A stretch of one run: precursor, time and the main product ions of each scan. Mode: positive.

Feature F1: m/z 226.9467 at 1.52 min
95.066;90|95.080;53|95.968;106|98.096;190|102.124;122|108.985;164|115.039;74|138.055;180|139.054;111|141.071;63|158.962;1000|159.008;101|159.976;101|171.073;116|215.261;48

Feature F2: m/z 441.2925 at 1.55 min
120.079;35|128.106;48|132.985;53|144.080;38|156.006;42|158.963;108|159.093;32|169.135;58|171.003;88|175.035;89|177.049;83|190.045;32|210.049;37|211.143;42|226.951;114|230.074;40|236.033;607|237.032;39|238.029;37|279.170;32|304.018;40|307.068;56|315.156;122|372.225;32|380.295;34|391.056;33|402.165;33|441.297;1000

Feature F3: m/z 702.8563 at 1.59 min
156.004;253|158.964;332|175.034;219|176.039;85|177.985;153|195.005;109|204.063;90|207.059;143|223.991;157|226.951;1000|227.076;104|236.035;215|245.971;102|249.063;71|291.977;181|292.129;65|311.006;81|313.960;81|330.025;68|362.926;271|367.120;110|372.012;64|378.986;88|381.949;105|428.117;62|430.917;74|446.975;84|449.936;96

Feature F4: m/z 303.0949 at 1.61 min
96.043;142|98.029;94|98.058;121|103.051;147|105.068;181|119.035;115|127.086;171|128.105;583|129.101;265|130.085;601|134.084;97|136.061;1000|137.064;378|142.111;115|145.066;126|147.114;346|156.002;241|160.083;126|162.992;129|164.917;126|165.102;165|169.095;113|171.098;97|182.078;126|229.114;102|232.093;113|236.032;729|283.150;102

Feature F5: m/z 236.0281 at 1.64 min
105.996;174|115.052;367|117.054;392|117.069;166|120.079;138|128.061;367|129.068;989|130.066;329|131.067;124|132.080;478|134.955;168|142.064;138|143.070;171|144.080;856|146.061;307|148.076;210|154.065;193|155.071;130|156.066;130|156.081;282|158.082;160|159.094;149|160.095;127|171.091;1000|172.095;166|173.108;257|187.087;450|192.104;144

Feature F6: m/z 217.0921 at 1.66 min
97.064;199|98.089;222|101.001;162|105.068;231|107.061;162|114.053;144|120.090;176|128.062;185|129.069;426|130.066;292|135.045;148|138.125;213|139.070;190|142.064;190|144.079;407|145.082;241|147.090;162|154.065;361|155.064;273|158.059;259|161.080;148|171.092;1000|172.093;190|173.109;412|190.078;213|191.087;523|191.106;213|192.094;352

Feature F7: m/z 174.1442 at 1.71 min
101.001;111|115.052;43|116.106;43|117.059;48|128.142;1000|129.147;111|143.071;47

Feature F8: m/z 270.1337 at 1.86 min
107.059;108|126.054;102|135.092;216|163.087;1000|164.090;81|172.062;61

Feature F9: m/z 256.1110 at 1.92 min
95.058;304|96.044;325|98.060;848|102.928;984|108.079;456|109.075;340|119.070;267|120.081;246|120.941;241|125.082;257|126.101;372|130.934;408|132.047;262|134.955;241|136.075;403|139.060;267|140.069;283|141.962;267|143.957;414|148.111;241|154.094;257|164.093;288|165.056;251|175.033;241|182.080;633|193.133;1000|210.076;267|256.115;476

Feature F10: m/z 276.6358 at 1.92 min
115.054;69|120.080;50|127.055;44|142.040;74|146.060;41|155.059;44|178.078;51|190.077;77|191.085;605|192.093;938|202.078;191|203.085;270|204.094;150|205.101;109|219.080;91|220.088;1000|235.112;48

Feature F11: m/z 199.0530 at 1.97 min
95.047;120|97.052;132|97.075;115|97.966;433|98.059;473|100.075;570|103.054;123|108.065;106|108.988;120|109.077;181|117.932;112|118.088;106|124.111;430|125.115;149|127.072;149|130.062;123|137.071;218|138.091;189|141.137;347|152.098;117|153.020;229|153.065;246|154.073;1000|155.059;109|158.083;123|169.133;235|171.062;109|197.128;493

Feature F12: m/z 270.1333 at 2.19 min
107.059;124|135.091;264|163.087;1000|164.090;97

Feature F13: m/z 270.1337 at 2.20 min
107.059;109|135.091;265|163.087;1000|164.089;90

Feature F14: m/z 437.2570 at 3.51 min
116.070;20|120.080;20|128.069;21|129.101;75|130.085;26|143.081;39|157.096;40|175.118;110|199.145;112|212.139;22|227.139;365|228.143;44|253.162;23|261.091;29|286.139;20|286.188;38|288.119;53|289.177;46|298.176;119|299.179;32|324.197;80|324.700;60|373.730;70|404.263;35|428.256;40|428.762;20|435.185;45|437.262;1000

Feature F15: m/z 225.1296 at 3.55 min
95.059;166|97.074;185|104.050;54|105.044;360|105.070;52|106.064;70|107.048;346|108.053;53|109.075;55|114.102;148|120.080;354|122.095;1000|123.099;58|124.039;256|125.070;67|128.070;98|128.940;65|129.108;60|131.047;71|133.074;49|134.069;63|134.096;73|134.957;65|147.092;127|164.117;126|181.144;171|190.097;92|192.088;68

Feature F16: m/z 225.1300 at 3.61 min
97.077;49|98.077;40|103.052;66|105.044;441|105.068;107|106.065;57|107.048;136|114.102;155|120.080;203|121.085;73|122.096;1000|123.099;104|124.038;194|130.062;41|147.091;130|164.119;63|181.146;209|190.099;100|192.091;48|225.134;57

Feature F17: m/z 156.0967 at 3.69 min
95.046;161|97.978;94|97.993;265|100.942;121|101.011;103|102.046;224|102.930;193|103.053;1000|104.957;103|105.043;197|106.991;157|110.973;117|113.071;99|113.966;170|114.091;202|114.124;170|115.054;220|116.005;202|116.975;309|117.057;211|124.118;112|128.062;179|130.066;148|131.048;188|137.026;108|142.067;121|143.071;99|149.099;135

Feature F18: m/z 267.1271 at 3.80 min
97.075;176|97.967;123|98.094;118|107.048;154|110.070;1000|112.037;153|114.089;155|120.080;166|121.076;186|126.101;110|128.106;148|129.100;117|130.064;275|135.091;214|145.077;126|148.098;166|149.108;108|158.059;165|159.090;122|161.105;123|162.103;128|163.090;139|178.086;117|187.121;111|191.084;132|196.094;519|205.132;275|233.130;136

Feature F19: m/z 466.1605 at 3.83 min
98.094;45|104.052;116|110.060;72|111.043;121|120.079;47|128.071;324|128.105;84|129.101;51|130.066;53|134.026;48|146.060;52|146.081;77|170.081;292|171.087;54|181.063;53|187.108;78|188.092;117|233.073;100|257.099;45|267.128;90|279.080;1000|279.123;45|280.082;125|281.076;90|427.246;44|430.196;78|445.258;51|466.166;204

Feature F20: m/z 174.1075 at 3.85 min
98.095;1000|99.099;162|101.002;221|103.052;155|105.069;365|107.990;118|108.080;480|110.096;129|111.042;162|115.054;461|116.005;181|117.055;173|120.068;210|122.014;129|127.053;439|128.063;528|128.107;926|129.071;819|129.109;162|130.064;251|132.102;340|133.065;288|147.095;122|149.108;162|152.070;129|155.060;188|160.040;133|160.091;125

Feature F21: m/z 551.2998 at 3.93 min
133.061;78|199.108;228|270.145;68|342.169;57|511.790;104|512.288;108|512.785;61|520.795;354|521.296;254|521.798;80|534.282;62|542.793;1000|543.293;441|543.792;171|544.288;45|551.305;257

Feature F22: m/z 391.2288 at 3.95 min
102.054;47|108.080;186|110.095;392|112.111;138|124.038;43|136.076;51|152.070;71|179.154;812|180.158;103|205.133;49|223.145;1000|224.147;126|391.233;43

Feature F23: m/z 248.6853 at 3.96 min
98.059;60|106.063;47|111.091;94|115.052;62|120.080;120|128.107;1000|129.109;84|130.065;64|132.101;485|133.104;55|135.092;50|136.063;44|154.072;78|156.100;64|163.087;78|164.095;71|189.139;99|193.133;398|233.141;56|235.145;45

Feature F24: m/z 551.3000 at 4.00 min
133.061;45|171.112;41|199.108;183|270.144;89|413.231;49|421.742;47|498.781;41|511.790;68|512.287;92|512.788;42|520.796;428|521.298;247|521.798;112|534.280;52|542.792;1000|543.294;421|543.793;143|544.295;65|551.305;341

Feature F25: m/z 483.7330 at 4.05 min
98.061;144|110.069;224|120.078;222|128.070;413|129.102;148|136.075;642|156.077;201|159.091;293|169.134;219|170.082;411|170.139;146|183.150;888|199.143;246|211.146;417|227.139;624|229.157;246|244.130;262|245.114;911|246.115;222|261.124;394|279.134;947|292.168;156|297.139;218|298.175;185|352.153;183|376.189;1000|395.245;142|406.241;148

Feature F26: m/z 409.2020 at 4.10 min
104.052;87|110.070;119|120.080;117|134.025;100|136.076;56|156.099;50|164.107;195|169.133;98|196.131;52|212.128;120|221.126;64|230.137;154|233.158;54|235.096;51|245.186;62|267.131;482|292.161;50|323.194;217|324.201;85|327.154;59|338.168;972|339.172;125|371.216;81|372.222;64|389.229;67|407.188;156|407.222;54|409.205;1000

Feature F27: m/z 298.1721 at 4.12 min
103.053;59|107.048;43|115.053;78|120.080;326|129.069;85|129.101;63|158.060;41|166.086;45|169.135;74|196.076;64|198.092;115|201.124;60|213.102;82|220.088;50|227.117;79|228.125;133|229.133;281|239.118;180|241.133;276|244.165;41|256.145;1000|257.129;188|257.147;119|267.112;56|285.123;266

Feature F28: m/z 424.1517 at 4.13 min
102.054;49|116.069;176|118.031;71|120.080;205|128.106;1000|129.107;110|134.026;612|135.029;60|136.042;775|156.101;451|157.106;70|215.140;70|229.156;44|254.100;134|263.139;94|264.122;285|286.203;44|291.137;55|341.150;244|342.151;70|389.170;236|390.174;51|407.180;54

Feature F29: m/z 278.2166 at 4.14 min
100.074;88|114.091;1000|115.094;79|120.080;356|131.129;91|142.087;431|143.089;42|185.165;280|188.175;46|191.086;50|192.094;248|193.097;48|196.094;45|203.086;115|204.092;51|205.101;146|213.163;290|220.088;820|221.092;115|230.197;527|231.200;61|235.112;111

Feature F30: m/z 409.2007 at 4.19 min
98.058;109|104.052;572|110.070;152|112.086;133|120.079;320|128.105;178|129.101;677|132.102;235|142.067;139|147.079;113|164.109;290|166.088;162|169.135;203|187.089;438|196.134;117|197.128;349|212.128;288|213.128;112|230.139;667|322.706;152|323.196;917|324.200;267|338.168;594|349.185;155|353.208;146|371.218;277|407.188;355|409.206;1000

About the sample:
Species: Photorhabdus or Xenorhabdus
MS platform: impact
Preparation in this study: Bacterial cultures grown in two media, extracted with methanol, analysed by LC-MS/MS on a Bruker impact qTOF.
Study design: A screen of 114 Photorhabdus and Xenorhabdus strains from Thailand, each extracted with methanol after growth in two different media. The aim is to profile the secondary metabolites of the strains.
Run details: extract: methanol; method: Bruker impact qTOF LC-MS/MS; material: bacterial culture extract
Data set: PhotoXeno Thai screen
Repository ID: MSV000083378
